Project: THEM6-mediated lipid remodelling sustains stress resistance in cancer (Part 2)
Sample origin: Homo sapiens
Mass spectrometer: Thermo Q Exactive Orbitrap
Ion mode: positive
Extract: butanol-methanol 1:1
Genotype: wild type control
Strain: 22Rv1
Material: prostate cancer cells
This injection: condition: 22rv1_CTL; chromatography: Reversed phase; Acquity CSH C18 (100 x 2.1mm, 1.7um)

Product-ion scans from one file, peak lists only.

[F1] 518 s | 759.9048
86.096 2
184.073 100

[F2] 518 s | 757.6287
80.112 1
86.097 1
184.074 100
288.903 1
296.909 1
305.239 1
434.438 1
574.487 2
595.552 1
616.535 2

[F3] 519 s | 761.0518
86.097 2
184.074 100
185.077 4

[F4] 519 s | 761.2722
86.097 2
184.074 100
185.077 7

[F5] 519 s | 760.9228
86.096 2
184.073 100
185.077 2

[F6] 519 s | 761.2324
86.096 2
184.073 100
185.077 6

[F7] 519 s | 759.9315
86.096 1
184.073 100

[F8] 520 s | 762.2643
86.096 2
184.074 100
185.077 17
186.078 3

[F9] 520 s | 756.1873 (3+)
177.537 3
184.074 100
230.907 4
257.655 4
341.513 4
355.017 5
553.394 6
573.484 6
615.536 72
697.478 7
826.189 6
873.240 6
1174.843 6
2172.385 7

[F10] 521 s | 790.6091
57.070 3
71.086 3
81.070 4
83.086 4
95.086 6
97.101 4
109.101 4
184.073 5
265.253 6
267.268 3
339.290 3
352.285 4
605.551 100
606.554 5

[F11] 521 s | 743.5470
71.086 4
81.070 4
93.070 4
113.983 4
121.101 5
184.073 36
313.273 42
314.276 30
341.300 5
376.331 4
601.518 5
602.435 4
602.523 100
628.176 4

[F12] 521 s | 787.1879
86.096 2
184.073 100
185.077 5

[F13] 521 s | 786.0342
86.096 2
184.073 100

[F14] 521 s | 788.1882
86.096 2
184.073 100
185.077 16
186.078 3

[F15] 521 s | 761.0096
86.096 2
184.073 100
185.077 2

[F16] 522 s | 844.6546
184.074 100
184.951 2
484.247 2
526.595 2
786.608 12
825.648 2
831.545 2

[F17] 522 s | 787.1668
86.096 2
184.073 100
185.077 5

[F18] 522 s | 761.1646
86.097 2
184.074 100
185.077 4

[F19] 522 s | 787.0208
86.096 2
184.073 100
185.077 3

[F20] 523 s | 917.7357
108.004 3
184.074 100
395.124 5
617.080 4
626.522 4
755.431 4
875.827 5

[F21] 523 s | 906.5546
86.096 19
146.982 60
216.144 11
264.069 12
323.178 12
326.814 14
469.378 11
625.516 72
749.507 57
778.475 11
808.581 100

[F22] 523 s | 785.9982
86.097 2
184.074 100

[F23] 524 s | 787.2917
86.096 2
184.073 100
185.077 7

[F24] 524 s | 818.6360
57.889 2
80.872 2
80.879 2
89.863 3
184.073 100
260.878 3
281.253 3
292.999 3
424.162 3
633.567 5
677.551 9
760.581 13

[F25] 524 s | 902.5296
93.044 11
146.982 23
152.899 11
188.159 12
193.806 10
294.283 13
299.770 12
300.057 12
380.272 12
387.275 12
599.498 76
723.488 53
782.568 100

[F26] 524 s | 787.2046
86.096 2
184.074 100
185.077 6

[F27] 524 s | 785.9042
86.096 2
184.073 100

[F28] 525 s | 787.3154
86.096 2
184.073 100
185.077 7

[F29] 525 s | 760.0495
86.096 2
184.073 100

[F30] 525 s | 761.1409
86.096 2
184.074 100
185.077 5

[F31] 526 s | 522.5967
87.990 1
179.840 2
205.078 1
253.274 1
264.269 6
265.271 14
266.276 7
437.752 1
447.763 2
522.597 100

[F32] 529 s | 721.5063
59.061 100
184.073 97
185.077 11
201.864 2
272.920 2
579.527 4
580.530 4

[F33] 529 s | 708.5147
130.866 12
396.664 14
495.268 51
551.328 100
554.054 16
607.394 100
663.452 57

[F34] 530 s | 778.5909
74.096 2
116.144 100
117.043 2
234.992 3
593.547 14
665.057 3

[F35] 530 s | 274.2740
50.974 1
74.879 1
91.367 3
274.274 100

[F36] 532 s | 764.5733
60.081 2
85.101 1
101.033 1
102.128 100
184.074 32
185.077 4
186.078 6
528.974 1

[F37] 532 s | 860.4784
112.050 4
141.890 4
223.828 4
251.248 4
254.790 4
762.504 100
773.503 10

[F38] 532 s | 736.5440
74.097 90
96.003 4
184.074 100
185.077 35
186.078 17
429.745 4
532.909 4

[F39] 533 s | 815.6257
81.872 2
86.096 2
184.073 100
185.077 33
186.079 21
414.352 2
422.141 2
631.565 9

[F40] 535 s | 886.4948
93.863 5
489.824 6
506.263 8
582.863 6
601.857 5
651.148 6
788.520 100

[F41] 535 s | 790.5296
95.086 3
120.966 22
164.008 64
184.073 100
185.077 39
186.078 37
187.081 4
341.305 12
605.551 59
627.532 13
649.408 4
649.516 85
747.493 24
790.529 26

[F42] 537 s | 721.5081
59.061 100
83.086 1
184.074 23
185.077 4
364.719 1
450.369 1
551.929 1
578.522 2
579.524 4
580.527 9

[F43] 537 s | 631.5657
58.923 20
81.070 34
82.117 28
141.047 23
169.049 25
339.725 28
341.304 96
395.812 27
443.119 24
502.759 33
631.566 100

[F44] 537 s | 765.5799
60.081 2
66.961 1
102.128 100
103.131 16
120.966 8
121.907 1
137.883 1
164.008 19
184.073 8
388.290 2
603.536 3
625.518 12
723.488 6

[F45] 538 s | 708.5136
83.977 5
109.101 5
134.101 5
191.922 5
229.940 5
280.337 5
339.806 7
495.264 46
551.329 100
607.391 83
663.454 55

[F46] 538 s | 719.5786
57.070 1
86.096 2
95.085 1
109.101 1
184.074 100
185.077 14
577.521 3
578.523 31
719.577 4

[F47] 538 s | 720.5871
59.061 8
86.096 3
184.073 100
185.077 13
186.078 6
577.517 1
578.519 3
579.525 16
720.579 3

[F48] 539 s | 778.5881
74.097 2
116.144 100
184.073 10
185.077 4
186.078 5

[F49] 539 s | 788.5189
86.097 2
184.073 100
185.077 22
186.078 8

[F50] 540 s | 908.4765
86.019 4
96.073 4
197.995 4
236.122 4
702.933 5
788.517 100
908.470 6

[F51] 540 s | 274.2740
128.129 1
201.891 1
274.274 100

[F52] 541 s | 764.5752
60.081 3
102.128 100
184.074 3

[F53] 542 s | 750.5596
88.112 100
184.074 9
185.077 2

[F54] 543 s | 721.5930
59.061 100
141.893 1
184.074 45
185.077 6
186.077 2
345.408 1
357.666 1
362.438 1

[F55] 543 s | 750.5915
88.112 100
184.074 10
185.077 2

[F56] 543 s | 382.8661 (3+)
91.374 2
142.948 7
163.139 1
164.930 67
244.896 5
262.907 17
266.878 45
284.889 100
327.078 5
346.844 3
364.855 6
382.866 1
464.483 1
1116.926 1

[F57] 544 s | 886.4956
278.998 8
470.090 10
557.230 8
766.573 10
788.521 100
816.614 10

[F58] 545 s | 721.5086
59.061 28
86.097 2
184.074 100
185.077 12

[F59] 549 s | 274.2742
54.891 1
91.367 1
216.953 1
274.274 100

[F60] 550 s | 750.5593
88.112 100
184.074 7
185.077 3
186.078 3

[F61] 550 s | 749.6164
59.049 1
86.096 1
88.112 27
120.966 1
164.009 1
184.073 100
185.077 33
186.078 24
187.081 2
197.956 1
313.271 1
441.929 1
706.489 2
749.615 2

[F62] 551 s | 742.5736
52.977 9
86.097 16
146.981 17
188.230 14
308.282 16
383.465 16
418.375 17
438.467 15
537.527 29
631.416 15
633.919 14
683.493 100
742.568 57

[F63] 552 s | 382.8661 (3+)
91.367 4
142.948 8
164.930 76
244.897 7
262.907 15
264.370 1
266.879 45
284.889 100
346.843 5
364.854 5
382.867 1
532.042 2
555.933 1
672.924 1

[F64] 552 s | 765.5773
57.911 3
102.128 100
103.131 17
184.074 38
185.077 20
281.166 5
423.472 5
475.456 4
486.745 5
737.881 5

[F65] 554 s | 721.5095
59.061 6
86.096 2
184.074 100
185.077 12

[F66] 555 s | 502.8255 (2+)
88.112 36
95.806 3
123.994 3
155.829 3
164.930 19
266.878 11
284.889 44
306.871 12
368.827 22
386.837 100
404.848 60
837.403 3

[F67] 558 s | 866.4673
184.074 10
270.959 5
343.366 5
423.518 6
590.224 5
647.100 6
746.508 100

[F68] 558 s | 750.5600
88.112 100
164.009 1
184.073 8
185.077 2
186.078 2
296.749 1
325.671 1
552.001 1
707.495 4

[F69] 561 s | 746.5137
86.096 2
184.073 100

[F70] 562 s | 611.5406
69.034 46
97.065 53
184.041 48
193.079 51
202.760 53
307.300 100

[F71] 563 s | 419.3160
57.070 34
71.086 87
85.101 54
149.024 100

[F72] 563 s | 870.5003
88.073 4
103.947 4
136.967 4
184.073 8
465.135 5
772.521 100

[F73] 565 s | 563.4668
52.935 2
57.070 2
168.813 3
504.394 3
563.466 100

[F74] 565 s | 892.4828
77.058 6
202.177 6
211.938 6
316.950 6
473.180 6
772.525 100

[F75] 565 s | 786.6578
86.096 2
184.074 100
185.077 6

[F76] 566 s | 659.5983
81.070 16
83.086 14
95.085 16
106.065 10
115.019 10
142.085 10
150.060 10
225.103 12
274.251 13
400.215 11
419.261 9
429.824 9
470.693 10
659.603 100

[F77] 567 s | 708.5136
57.918 7
143.960 9
184.074 8
429.878 9
495.264 33
551.326 77
591.923 13
607.392 100
663.448 59

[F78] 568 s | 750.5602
63.094 1
88.112 100
120.967 4
164.008 12
165.858 1
441.240 1
450.763 1
556.033 1
609.521 2
624.206 1
707.500 10

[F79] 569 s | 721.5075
59.061 100
184.074 88
185.078 8
593.612 6

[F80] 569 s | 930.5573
146.982 40
199.954 10
627.531 62
751.524 61
810.606 100

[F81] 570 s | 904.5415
109.870 18
146.982 22
186.821 21
454.010 23
588.205 22
601.517 26
699.047 27
725.513 25
784.574 100

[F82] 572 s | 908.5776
64.977 9
73.919 10
79.900 12
86.040 13
146.982 50
520.856 14
627.528 69
730.941 14
751.521 49
786.633 14
805.391 15
810.602 100

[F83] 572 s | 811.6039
86.097 4
146.982 6
184.074 100
628.537 4
752.528 2
811.597 2

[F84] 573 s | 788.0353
86.097 2
184.073 100

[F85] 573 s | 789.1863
86.097 2
184.074 100
185.077 5

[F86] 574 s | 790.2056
86.096 2
184.074 100
185.077 16
186.078 2

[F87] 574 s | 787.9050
86.096 2
184.073 100

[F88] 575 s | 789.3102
86.097 2
184.074 100
185.077 7

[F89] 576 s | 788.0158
86.096 2
184.073 100

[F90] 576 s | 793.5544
104.059 6
120.966 28
164.008 55
184.073 69
185.076 45
186.078 31
187.081 9
310.914 7
630.554 13
651.532 10
652.536 100
750.511 13
793.550 7

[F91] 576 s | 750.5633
59.050 2
88.112 100
139.876 2
159.950 2
164.009 2
598.013 2
634.324 2
720.046 2
